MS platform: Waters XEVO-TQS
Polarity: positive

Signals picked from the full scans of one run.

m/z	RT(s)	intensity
70.178	55	2.9e6
278.849	56	4.3e6
180.807	56	3.0e6
160.123	56	2.9e6
84.726	56	2.6e6
180.617	56	2.6e6
141.780	57	1.8e7
141.717	57	1.8e7
158.605	57	1.7e7
159.680	57	4.0e6
142.412	57	3.0e6
96.744	57	2.8e6
85.042	57	2.4e6
115.846	57	2.3e6
193.457	57	2.3e6
208.954	58	7.6e6
130.331	58	2.6e6
199.719	58	2.5e6
157.087	58	2.4e6
101.931	58	2.3e6
142.349	59	3.9e6
138.744	59	3.2e6
143.994	59	2.9e6
184.539	59	2.9e6
177.644	59	2.6e6
288.590	59	2.5e6
148.927	59	2.4e6
140.325	59	2.3e6
60.753	59	2.3e6
113.696	60	1.4e7
182.641	60	6.8e6
115.024	60	5.8e6
115.087	60	4.9e6
193.964	60	3.1e6
159.997	60	3.0e6
251.777	60	2.9e6
141.906	61	1.5e7
114.708	61	5.4e6
193.774	61	3.6e6
184.729	61	3.6e6
118.440	61	2.9e6
143.171	61	2.7e6
96.870	61	2.7e6
140.578	61	2.4e6
141.590	62	1.6e7
141.970	62	1.5e7
237.039	62	8.6e6
236.406	62	6.1e6
115.150	62	4.5e6
141.843	63	1.5e7
141.400	63	1.2e7
236.469	63	7.5e6
237.292	63	4.9e6
140.705	63	3.5e6
132.039	63	2.8e6
234.888	63	2.6e6
209.903	63	2.3e6
81.310	64	2.8e6
115.277	64	2.8e6
140.768	64	2.5e6
238.683	64	2.4e6
141.084	64	2.2e6
113.949	65	1.5e7
142.033	65	1.4e7
209.081	65	5.9e6
159.364	65	4.0e6
159.554	65	2.9e6
157.973	65	2.6e6
113.632	67	1.4e7
142.096	67	1.4e7
113.569	67	1.3e7
142.159	67	1.2e7
182.578	67	7.3e6
142.286	67	5.9e6
114.581	67	5.0e6
185.045	67	3.2e6
69.861	67	3.2e6
140.958	67	2.7e6
160.060	67	2.7e6
159.491	67	2.6e6
180.744	67	2.5e6
81.057	67	2.4e6
60.943	67	2.4e6
141.653	68	1.4e7
141.464	68	1.2e7
159.933	68	3.2e6
234.509	68	3.1e6
140.641	68	2.9e6
141.147	68	2.5e6
143.551	68	2.3e6
114.138	69	1.6e7
142.223	69	9.5e6
114.961	69	5.7e6
144.436	69	3.4e6
167.081	69	2.9e6
180.870	69	2.4e6
114.075	70	1.6e7
183.084	70	8.4e6
182.704	70	7.9e6
236.343	70	5.6e6
184.412	70	2.7e6
193.837	70	2.4e6
160.756	70	2.3e6
141.337	71	6.7e6
144.690	71	3.1e6
143.235	71	2.4e6
251.966	71	2.4e6
199.783	71	2.2e6
81.626	72	3.7e6
89.849	72	3.5e6
155.379	72	3.2e6
279.102	72	3.0e6
166.955	72	2.6e6
278.469	72	2.5e6
141.211	72	2.3e6
159.174	73	1.3e7
114.518	73	4.1e6
156.518	73	3.4e6
84.599	73	3.4e6
140.894	73	3.2e6
70.178	73	3.2e6
184.665	73	2.8e6
278.596	73	2.7e6
140.325	73	2.7e6
161.072	73	2.5e6
156.581	73	2.3e6
158.732	74	1.6e7
70.051	74	3.4e6
84.979	74	3.2e6
97.060	74	2.8e6
234.951	74	2.7e6
69.798	74	2.5e6
183.274	75	4.0e6
114.391	75	3.3e6
84.916	75	3.3e6
159.617	75	3.2e6
155.759	75	2.6e6
144.500	75	2.5e6
182.388	76	4.4e6
81.690	76	3.6e6
160.945	76	2.9e6
252.219	76	2.8e6
96.997	76	2.4e6
84.536	76	2.3e6
60.879	76	2.3e6
138.744	77	2.3e6
187.195	79	3.5e6
286.692	79	2.7e6
185.171	79	2.5e6
160.250	79	2.3e6
180.680	80	3.1e6
252.030	80	2.9e6
160.819	80	2.8e6
156.455	80	2.7e6
278.533	80	2.5e6
69.988	81	3.5e6
204.906	81	2.6e6
85.105	81	2.5e6
251.713	81	2.5e6
234.572	82	2.4e6
97.123	83	3.3e6
69.925	83	3.2e6
81.563	83	2.9e6
234.509	83	2.9e6
96.934	83	2.5e6
159.997	83	2.4e6
61.069	83	2.2e6
186.500	84	4.4e6
115.214	84	4.1e6
251.966	84	3.2e6
208.322	84	3.1e6
115.277	84	2.8e6
60.816	84	2.7e6
155.379	84	2.6e6
102.120	84	2.5e6
113.822	85	1.7e7
69.861	85	3.0e6
252.156	85	2.8e6
96.491	85	2.8e6
236.596	86	9.4e6
209.207	86	4.0e6
131.280	86	3.4e6
96.807	86	3.2e6
85.042	86	2.8e6
199.973	86	2.6e6
237.292	86	2.2e6
56.072	87	3.2e6
251.840	87	2.7e6
97.187	87	2.5e6
199.846	88	2.6e6
148.674	88	2.3e6
199.530	89	3.4e6
251.903	89	3.0e6
238.810	89	2.6e6
61.006	89	2.3e6
140.388	89	2.2e6
84.726	91	3.1e6
279.165	91	2.5e6
91.114	91	2.4e6
278.469	91	2.3e6
